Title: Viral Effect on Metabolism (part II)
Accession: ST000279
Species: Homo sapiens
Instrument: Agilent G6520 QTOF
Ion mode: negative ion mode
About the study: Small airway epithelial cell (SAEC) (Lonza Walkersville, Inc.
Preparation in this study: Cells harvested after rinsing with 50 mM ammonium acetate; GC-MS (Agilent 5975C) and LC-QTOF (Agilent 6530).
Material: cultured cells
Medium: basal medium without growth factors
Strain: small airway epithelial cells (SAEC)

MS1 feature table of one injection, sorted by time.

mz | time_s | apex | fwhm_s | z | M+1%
176.934 | 1625 | 1.2e3 | 36 | - | -
488.286 | 1626 | 1.4e3 | 11 | - | -
389.277 | 1626 | 1.1e3 | 9 | - | -
262.076 | 1627 | 1.9e3 | 36 | - | -
419.261 | 1627 | 1.7e3 | 10 | - | -
514.298 | 1627 | 1.4e3 | 19 | - | -
268.155 | 1627 | 1.2e3 | 131 | - | -
259.922 | 1627 | 1.1e3 | 22 | - | -
249.976 | 1628 | 2.4e3 | 30 | - | -
195.034 | 1628 | 1.7e3 | 10 | - | -
593.334 | 1628 | 1.4e3 | 17 | - | -
430.247 | 1628 | 1.3e3 | 22 | - | -
517.283 | 1628 | 1.3e3 | 18 | - | -
471.265 | 1628 | 1.2e3 | 6 | - | -
446.271 | 1629 | 1.7e3 | 16 | - | -
464.294 | 1629 | 1.1e3 | 14 | - | -
327.017 | 1630 | 1.7e3 | 49 | - | -
214.916 | 1630 | 1.1e3 | 7 | - | -
490.300 | 1631 | 1.4e3 | 9 | - | -
470.253 | 1631 | 1.3e3 | 60 | - | -
423.094 | 1631 | 1.1e3 | 50 | - | -
286.048 | 1632 | 2.2e3 | 141 | - | -
474.285 | 1632 | 1.4e3 | 13 | - | -
171.103 | 1632 | 1.3e3 | 54 | - | -
235.109 | 1632 | 1.2e3 | 10 | - | -
277.055 | 1632 | 1.2e3 | 12 | - | -
514.293 | 1633 | 1.2e3 | 25 | - | -
262.076 | 1634 | 2.1e3 | 80 | - | -
462.282 | 1634 | 1.3e3 | 7 | - | -
515.289 | 1635 | 1.2e3 | 43 | - | -
490.307 | 1635 | 1.2e3 | 22 | - | -
254.025 | 1636 | 1.8e3 | 13 | - | -
431.273 | 1636 | 1.1e3 | 12 | - | -
584.336 | 1636 | 1.1e3 | 10 | - | -
383.122 | 1637 | 1.5e3 | 39 | - | -
388.137 | 1637 | 1.1e3 | 13 | - | -
477.320 | 1638 | 1.4e3 | 36 | - | -
191.022 | 1639 | 1.6e3 | 20 | - | -
476.331 | 1640 | 2.8e3 | 7 | - | -
254.022 | 1640 | 2.1e3 | 72 | - | -
334.144 | 1640 | 1.8e3 | 133 | - | -
499.273 | 1640 | 1.1e3 | 10 | - | -
489.291 | 1641 | 2.1e3 | 43 | - | -
415.268 | 1642 | 1.5e3 | 31 | - | -
419.254 | 1642 | 1.3e3 | 19 | - | -
377.190 | 1642 | 1.1e3 | 15 | - | -
225.078 | 1643 | 1.5e3 | 14 | - | -
625.390 | 1643 | 1.1e3 | 35 | - | -
583.343 | 1644 | 2.1e3 | 33 | - | -
318.149 | 1644 | 1.9e3 | 296 | - | -
369.102 | 1644 | 1.5e3 | 67 | - | -
116.999 | 1645 | 1.4e3 | 56 | - | -
132.997 | 1646 | 2.4e3 | 163 | - | -
474.278 | 1646 | 1.4e3 | 10 | - | -
462.288 | 1646 | 1.3e3 | 17 | - | -
350.110 | 1646 | 1.2e3 | 55 | - | -
261.057 | 1647 | 1.1e3 | 10 | - | -
194.981 | 1648 | 1.2e3 | 40 | - | -
420.250 | 1648 | 1.1e3 | 14 | - | -
392.238 | 1648 | 1.1e3 | 37 | - | -
145.033 | 1649 | 1.2e3 | 32 | - | -
194.938 | 1650 | 2.7e3 | 61 | - | -
263.102 | 1650 | 1.4e3 | 27 | - | -
236.176 | 1651 | 1.2e3 | 11 | - | -
446.268 | 1652 | 1.1e3 | 6 | - | -
327.016 | 1653 | 1.8e3 | 33 | - | -
225.074 | 1653 | 1.6e3 | 12 | - | -
474.282 | 1653 | 1.2e3 | 102 | - | -
464.292 | 1653 | 1.1e3 | 6 | - | -
248.054 | 1653 | 1.0e3 | 11 | - | -
307.012 | 1656 | 1.7e3 | 42 | - | -
178.046 | 1656 | 1.1e3 | 17 | - | -
293.175 | 1657 | 1.2e3 | 12 | - | -
352.037 | 1658 | 1.8e3 | 46 | - | -
215.035 | 1658 | 1.5e3 | 17 | - | -
117.000 | 1658 | 1.3e3 | 27 | - | -
406.245 | 1658 | 1.1e3 | 47 | - | -
286.103 | 1659 | 1.7e3 | 34 | - | -
644.955 | 1660 | 1.2e3 | 12 | - | -
366.054 | 1662 | 1.1e3 | 51 | - | -
352.040 | 1663 | 1.6e3 | 11 | - | -
462.282 | 1664 | 1.2e3 | 18 | - | -
176.929 | 1664 | 1.1e3 | 34 | - | -
564.342 | 1665 | 1.2e3 | 44 | - | -
352.089 | 1665 | 1.1e3 | 22 | - | -
274.054 | 1666 | 2.8e3 | 108 | - | -
210.921 | 1666 | 1.6e3 | 64 | - | -
248.050 | 1666 | 1.4e3 | 23 | - | -
215.038 | 1666 | 1.1e3 | 8 | - | -
489.299 | 1667 | 1.4e3 | 31 | - | -
476.325 | 1668 | 1.7e3 | 11 | - | -
594.958 | 1668 | 1.3e3 | 19 | - | -
388.135 | 1668 | 1.1e3 | 15 | - | -
287.046 | 1669 | 1.1e3 | 69 | - | -
307.010 | 1671 | 1.8e3 | 16 | - | -
487.279 | 1671 | 1.4e3 | 8 | - | -
166.025 | 1671 | 1.3e3 | 18 | - | -
356.998 | 1672 | 1.2e3 | 7 | - | -
195.035 | 1673 | 1.7e3 | 64 | - | -
210.925 | 1673 | 1.3e3 | 11 | - | -
445.280 | 1674 | 1.1e3 | 32 | - | -
460.303 | 1677 | 1.3e3 | 10 | - | -
344.996 | 1678 | 1.9e3 | 40 | - | -
487.282 | 1679 | 1.2e3 | 83 | - | -
145.034 | 1681 | 1.2e3 | 32 | - | -
191.021 | 1682 | 2.3e3 | 71 | - | -
365.109 | 1684 | 2.2e3 | 416 | - | -
237.092 | 1684 | 1.8e3 | 75 | - | -
194.983 | 1684 | 1.1e3 | 16 | - | -
372.108 | 1684 | 1.1e3 | 43 | - | -
417.264 | 1685 | 1.1e3 | 11 | - | -
183.008 | 1685 | 1.1e3 | 35 | - | -
263.041 | 1686 | 2.0e3 | 87 | - | -
476.323 | 1686 | 1.3e3 | 15 | - | -
418.255 | 1687 | 1.6e3 | 18 | - | -
234.924 | 1687 | 1.4e3 | 57 | - | -
157.031 | 1688 | 1.2e3 | 63 | - | -
366.054 | 1688 | 1.1e3 | 26 | - | -
307.011 | 1689 | 1.7e3 | 20 | - | -
352.089 | 1689 | 1.2e3 | 14 | - | -
391.238 | 1692 | 1.2e3 | 11 | - | -
178.984 | 1694 | 1.2e3 | 30 | - | -
255.025 | 1695 | 1.8e3 | 73 | - | -
461.292 | 1696 | 2.1e3 | 52 | - | -
119.137 | 1696 | 1.1e3 | 18 | - | -
325.186 | 1698 | 1.3e3 | 22 | - | -
489.293 | 1698 | 1.2e3 | 14 | - | -
417.269 | 1699 | 1.3e3 | 20 | - | -
565.330 | 1699 | 1.1e3 | 22 | - | -
383.119 | 1700 | 1.4e3 | 45 | - | -
294.982 | 1701 | 1.1e3 | 26 | - | -
291.102 | 1702 | 1.6e3 | 18 | - | -
225.078 | 1703 | 1.9e3 | 49 | - | -
365.239 | 1703 | 1.6e3 | 12 | - | -
286.101 | 1704 | 1.9e3 | 52 | - | -
263.105 | 1704 | 1.3e3 | 14 | - | -
397.137 | 1704 | 1.2e3 | 89 | - | -
462.287 | 1704 | 1.1e3 | 16 | - | -
145.033 | 1704 | 1.1e3 | 14 | - | -
352.089 | 1705 | 1.1e3 | 7 | - | -
194.982 | 1706 | 1.2e3 | 13 | - | -
326.020 | 1708 | 1.1e3 | 6 | - | -
475.296 | 1709 | 1.4e3 | 11 | - | -
248.055 | 1711 | 1.2e3 | 11 | - | -
480.968 | 1712 | 1.1e3 | 42 | - | -
311.166 | 1714 | 1.1e3 | 12 | - | -
194.934 | 1715 | 2.1e3 | 8 | - | -
463.289 | 1715 | 1.5e3 | 18 | - | -
171.103 | 1715 | 1.1e3 | 50 | - | -
119.137 | 1715 | 1.1e3 | 17 | - | -
255.026 | 1716 | 1.7e3 | 8 | - | -
307.013 | 1717 | 2.0e3 | 20 | - | -
220.065 | 1717 | 1.8e3 | 29 | - | -
248.048 | 1717 | 1.5e3 | 6 | - | -
183.006 | 1717 | 1.3e3 | 16 | - | -
286.912 | 1718 | 2.0e3 | 254 | - | -
286.047 | 1719 | 1.6e3 | 109 | - | -
446.273 | 1719 | 1.1e3 | 24 | - | -
191.020 | 1720 | 2.1e3 | 60 | - | -
195.036 | 1721 | 1.6e3 | 27 | - | -
417.266 | 1721 | 1.1e3 | 94 | - | -
194.938 | 1722 | 2.2e3 | 112 | - | -
262.076 | 1723 | 1.5e3 | 15 | - | -
463.285 | 1723 | 1.2e3 | 9 | - | -
277.055 | 1726 | 1.1e3 | 78 | - | -
117.002 | 1727 | 1.1e3 | 11 | - | -
391.239 | 1729 | 1.4e3 | 30 | - | -
310.901 | 1729 | 1.2e3 | 34 | - | -
352.037 | 1731 | 1.9e3 | 77 | - | -
271.025 | 1732 | 2.5e3 | 5 | 1 | 24
261.057 | 1732 | 1.7e3 | 100 | - | -
271.082 | 1733 | 2.9e3 | 107 | - | -
291.101 | 1734 | 1.8e3 | 43 | - | -
383.119 | 1734 | 1.3e3 | 38 | - | -
276.047 | 1734 | 1.2e3 | 12 | - | -
261.125 | 1734 | 1.1e3 | 24 | - | -
263.042 | 1738 | 2.2e3 | 26 | - | -
473.288 | 1738 | 1.6e3 | 6 | - | -
178.047 | 1738 | 1.1e3 | 7 | - | -
210.922 | 1739 | 1.6e3 | 38 | - | -
194.984 | 1739 | 1.4e3 | 20 | - | -
263.104 | 1739 | 1.3e3 | 37 | - | -
404.232 | 1739 | 1.3e3 | 102 | - | -
254.021 | 1739 | 1.2e3 | 9 | - | -
261.127 | 1739 | 1.2e3 | 11 | - | -
262.074 | 1740 | 1.7e3 | 39 | - | -
473.285 | 1740 | 1.6e3 | 64 | - | -
234.050 | 1740 | 1.5e3 | 79 | - | -
271.027 | 1741 | 2.8e3 | 52 | - | -
311.170 | 1741 | 1.4e3 | 35 | - | -
268.155 | 1742 | 1.1e3 | 80 | - | -
475.301 | 1744 | 1.4e3 | 84 | - | -
463.288 | 1744 | 1.2e3 | 55 | - | -
293.177 | 1745 | 1.4e3 | 57 | - | -
369.104 | 1746 | 1.2e3 | 22 | - | -
344.996 | 1748 | 2.1e3 | 43 | - | -
418.250 | 1748 | 1.5e3 | 130 | - | -
461.287 | 1749 | 1.6e3 | 29 | - | -
397.137 | 1749 | 1.1e3 | 31 | - | -
156.951 | 1750 | 1.6e3 | 13 | - | -
310.906 | 1750 | 1.4e3 | 6 | - | -
234.924 | 1750 | 1.1e3 | 16 | - | -
356.992 | 1751 | 1.2e3 | 15 | - | -
220.066 | 1752 | 1.8e3 | 48 | - | -
276.050 | 1752 | 1.2e3 | 40 | - | -
119.137 | 1752 | 1.1e3 | 12 | - | -
448.264 | 1753 | 1.9e3 | 122 | - | -
461.293 | 1754 | 1.7e3 | 9 | - | -
423.093 | 1755 | 1.3e3 | 23 | - | -
237.091 | 1756 | 1.9e3 | 217 | - | -
446.275 | 1756 | 1.1e3 | 23 | - | -
365.251 | 1757 | 1.2e3 | 16 | - | -
449.282 | 1758 | 1.3e3 | 14 | - | -
475.295 | 1758 | 1.2e3 | 11 | - | -
391.241 | 1759 | 1.3e3 | 48 | 1 | 41
194.057 | 1759 | 1.3e3 | 141 | - | -
210.925 | 1760 | 1.4e3 | 17 | - | -
210.922 | 1761 | 1.4e3 | 30 | - | -
383.123 | 1761 | 1.2e3 | 11 | - | -
119.136 | 1761 | 1.2e3 | 8 | - | -
369.097 | 1762 | 1.1e3 | 14 | - | -
132.997 | 1763 | 1.8e3 | 64 | - | -
255.025 | 1764 | 2.1e3 | 67 | - | -
248.052 | 1764 | 1.7e3 | 62 | - | -
307.012 | 1765 | 2.1e3 | 90 | - | -
261.127 | 1765 | 1.2e3 | 33 | - | -
263.042 | 1766 | 2.2e3 | 8 | - | -
434.292 | 1766 | 2.1e3 | 52 | - | -
183.007 | 1766 | 1.2e3 | 61 | - | -
261.059 | 1767 | 1.6e3 | 11 | - | -
269.246 | 1767 | 1.1e3 | 32 | - | -
461.295 | 1768 | 1.2e3 | 5 | - | -
134.974 | 1768 | 1.1e3 | 115 | - | -
293.177 | 1768 | 1.1e3 | 14 | - | -
957.970 | 1770 | 1.3e3 | 91 | - | -
263.100 | 1770 | 1.1e3 | 5 | - | -
326.023 | 1770 | 1.1e3 | 27 | - | -
145.033 | 1770 | 1.1e3 | 32 | - | -
194.984 | 1771 | 1.3e3 | 40 | - | -
287.101 | 1771 | 1.1e3 | 19 | - | -
461.289 | 1773 | 1.7e3 | 24 | - | -
262.073 | 1774 | 1.6e3 | 26 | - | -
430.979 | 1774 | 1.2e3 | 12 | - | -
344.991 | 1775 | 1.9e3 | 18 | - | -
473.288 | 1775 | 1.3e3 | 13 | - | -
449.284 | 1777 | 1.3e3 | 86 | - | -
388.132 | 1778 | 1.1e3 | 24 | - | -
316.062 | 1778 | 1.0e3 | 75 | - | -
195.036 | 1779 | 1.5e3 | 33 | - | -
336.898 | 1781 | 1.3e3 | 71 | - | -
269.044 | 1782 | 1.1e3 | 89 | - | -
261.058 | 1783 | 1.5e3 | 21 | - | -
459.308 | 1783 | 1.4e3 | 54 | - | -
310.902 | 1783 | 1.1e3 | 42 | - | -
261.127 | 1784 | 1.2e3 | 94 | - | -
312.987 | 1785 | 2.3e3 | 191 | - | -
119.136 | 1786 | 1.1e3 | 26 | - | -
397.134 | 1786 | 1.1e3 | 20 | - | -
271.028 | 1788 | 2.2e3 | 15 | - | -
255.025 | 1788 | 2.0e3 | 6 | - | -
275.222 | 1788 | 1.3e3 | 9 | - | -
383.120 | 1788 | 1.2e3 | 29 | - | -
134.976 | 1788 | 1.2e3 | 7 | - | -
390.251 | 1789 | 1.5e3 | 28 | - | -
423.097 | 1789 | 1.1e3 | 30 | - | -
361.192 | 1789 | 1.1e3 | 29 | - | -
369.096 | 1790 | 1.2e3 | 7 | - | -
191.020 | 1791 | 1.5e3 | 47 | - | -
116.999 | 1791 | 1.2e3 | 73 | - | -
241.217 | 1792 | 2.1e3 | 166 | - | -
291.101 | 1792 | 1.8e3 | 178 | - | -
352.037 | 1793 | 2.2e3 | 138 | - | -
365.250 | 1794 | 1.3e3 | 21 | - | -
608.378 | 1794 | 1.1e3 | 36 | - | -
194.982 | 1795 | 1.1e3 | 9 | - | -
220.065 | 1797 | 1.7e3 | 62 | - | -
365.255 | 1797 | 1.4e3 | 18 | - | -
293.178 | 1797 | 1.2e3 | 38 | - | -
276.052 | 1797 | 1.1e3 | 24 | - | -
461.291 | 1800 | 1.4e3 | 35 | - | -
194.055 | 1800 | 1.1e3 | 13 | - | -
383.117 | 1800 | 1.1e3 | 20 | - | -
369.101 | 1801 | 1.1e3 | 40 | - | -
261.056 | 1802 | 1.4e3 | 22 | - | -
210.921 | 1802 | 1.2e3 | 5 | - | -
475.296 | 1802 | 1.1e3 | 50 | - | -
196.995 | 1804 | 1.8e3 | 49 | - | -
258.922 | 1804 | 1.7e3 | 73 | - | -
275.219 | 1804 | 1.2e3 | 48 | - | -
287.101 | 1804 | 1.2e3 | 25 | - | -
463.286 | 1804 | 1.1e3 | 20 | - | -
334.143 | 1805 | 1.2e3 | 42 | - | -
327.016 | 1806 | 2.5e3 | 202 | - | -
263.100 | 1806 | 1.5e3 | 24 | - | -
183.008 | 1806 | 1.3e3 | 15 | - | -
210.923 | 1806 | 1.2e3 | 12 | - | -
125.007 | 1806 | 1.2e3 | 23 | - | -
297.151 | 1806 | 1.2e3 | 21 | - | -
286.102 | 1807 | 2.1e3 | 92 | - | -
339.033 | 1808 | 3.3e3 | 295 | - | -
269.245 | 1808 | 1.2e3 | 40 | - | -
580.964 | 1808 | 1.1e3 | 44 | - | -
263.044 | 1811 | 1.9e3 | 13 | - | -
248.050 | 1812 | 1.5e3 | 15 | - | -
365.255 | 1812 | 1.2e3 | 26 | - | -
609.356 | 1812 | 1.2e3 | 55 | - | -
271.026 | 1813 | 2.3e3 | 34 | - | -
432.263 | 1813 | 1.7e3 | 238 | - | -
195.040 | 1813 | 1.1e3 | 9 | - | -
391.234 | 1814 | 1.1e3 | 13 | - | -
341.029 | 1816 | 1.6e3 | 217 | - | -
254.020 | 1816 | 1.3e3 | 22 | - | -
318.145 | 1817 | 1.2e3 | 9 | - | -
361.191 | 1818 | 1.1e3 | 13 | - | -
263.041 | 1819 | 2.3e3 | 99 | - | -
215.034 | 1819 | 1.8e3 | 9 | - | -
449.289 | 1819 | 1.2e3 | 14 | - | -
383.119 | 1823 | 1.2e3 | 42 | - | -
248.054 | 1824 | 1.7e3 | 7 | - | -
180.993 | 1825 | 2.7e3 | 214 | - | -
194.986 | 1827 | 1.3e3 | 18 | - | -
277.052 | 1827 | 1.2e3 | 47 | - | -
276.046 | 1828 | 1.3e3 | 7 | - | -
263.103 | 1828 | 1.2e3 | 26 | - | -
286.045 | 1829 | 1.1e3 | 6 | - | -
210.921 | 1829 | 1.1e3 | 9 | - | -
262.074 | 1831 | 1.8e3 | 151 | - | -
248.049 | 1831 | 1.8e3 | 7 | - | -
434.292 | 1831 | 1.4e3 | 57 | - | -
430.974 | 1832 | 1.8e3 | 190 | - | -
156.949 | 1832 | 1.4e3 | 12 | - | -
293.177 | 1833 | 1.4e3 | 69 | - | -
337.235 | 1834 | 2.1e3 | 335 | 1 | 26
480.969 | 1834 | 1.6e3 | 318 | - | -
199.170 | 1834 | 1.5e3 | 221 | - | -
461.287 | 1834 | 1.1e3 | 13 | - | -
325.184 | 1835 | 1.4e3 | 136 | - | -
176.983 | 1835 | 1.3e3 | 50 | - | -
289.121 | 1835 | 1.1e3 | 17 | - | -
1041.039 | 1836 | 2.7e3 | 7 | 1 | 21
969.000 | 1836 | 1.4e3 | 36 | - | -
347.011 | 1836 | 1.3e3 | 54 | - | -
882.997 | 1836 | 1.3e3 | 15 | - | -
305.025 | 1836 | 1.1e3 | 28 | - | -
1177.238 | 1837 | 2.0e3 | 13 | 1 | 34
269.247 | 1837 | 1.1e3 | 36 | - | -
307.012 | 1839 | 1.9e3 | 92 | - | -
365.258 | 1839 | 1.5e3 | 38 | - | -
459.309 | 1839 | 1.4e3 | 63 | - | -
255.026 | 1841 | 2.3e3 | 48 | 1 | 19
390.250 | 1841 | 1.5e3 | 64 | - | -
309.006 | 1841 | 1.1e3 | 7 | - | -
145.032 | 1842 | 1.3e3 | 31 | - | -
195.037 | 1842 | 1.3e3 | 22 | - | -
275.220 | 1842 | 1.2e3 | 23 | - | -
134.975 | 1845 | 1.1e3 | 50 | - | -
414.252 | 1847 | 1.7e3 | 207 | - | -
286.047 | 1847 | 1.3e3 | 38 | - | -
461.289 | 1847 | 1.2e3 | 31 | - | -
605.997 | 1848 | 1.2e3 | 178 | - | -
194.937 | 1850 | 1.7e3 | 10 | - | -
372.109 | 1851 | 1.1e3 | 26 | - | -
263.100 | 1853 | 1.3e3 | 35 | - | -
325.185 | 1853 | 1.2e3 | 17 | - | -
341.028 | 1854 | 1.9e3 | 29 | - | -
271.023 | 1855 | 2.1e3 | 29 | - | -
366.052 | 1856 | 1.4e3 | 117 | - | -
191.021 | 1857 | 1.1e3 | 42 | - | -
344.992 | 1858 | 1.4e3 | 7 | - | -
530.965 | 1858 | 1.3e3 | 91 | - | -
271.025 | 1860 | 2.3e3 | 44 | - | -
366.056 | 1861 | 1.1e3 | 19 | - | -
196.998 | 1862 | 1.6e3 | 21 | - | -
345.088 | 1863 | 2.0e3 | 357 | - | -
188.940 | 1864 | 1.1e3 | 91 | - | -
116.999 | 1865 | 1.3e3 | 121 | - | -
397.135 | 1866 | 1.1e3 | 95 | - | -
248.050 | 1867 | 1.6e3 | 24 | - | -
383.117 | 1867 | 1.1e3 | 9 | - | -
194.987 | 1870 | 1.2e3 | 15 | - | -
297.152 | 1871 | 1.1e3 | 55 | - | -
220.065 | 1873 | 1.8e3 | 74 | - | -
275.219 | 1874 | 1.1e3 | 27 | - | -
461.293 | 1876 | 1.2e3 | 7 | - | -
307.016 | 1878 | 1.9e3 | 7 | - | -
366.052 | 1878 | 1.2e3 | 24 | - | -
286.046 | 1878 | 1.1e3 | 15 | - | -
248.055 | 1879 | 2.0e3 | 15 | - | -
156.950 | 1879 | 1.5e3 | 32 | - | -
582.371 | 1879 | 1.1e3 | 7 | - | -
271.021 | 1880 | 1.5e3 | 6 | - | -
210.922 | 1882 | 1.2e3 | 11 | - | -
352.035 | 1883 | 1.8e3 | 21 | - | -
459.302 | 1883 | 1.1e3 | 12 | - | -
448.261 | 1884 | 1.4e3 | 17 | - | -
473.287 | 1884 | 1.1e3 | 28 | - | -
199.171 | 1885 | 1.4e3 | 11 | - | -
194.987 | 1885 | 1.1e3 | 5 | - | -
365.261 | 1887 | 1.2e3 | 8 | - | -
383.120 | 1888 | 1.1e3 | 43 | - | -
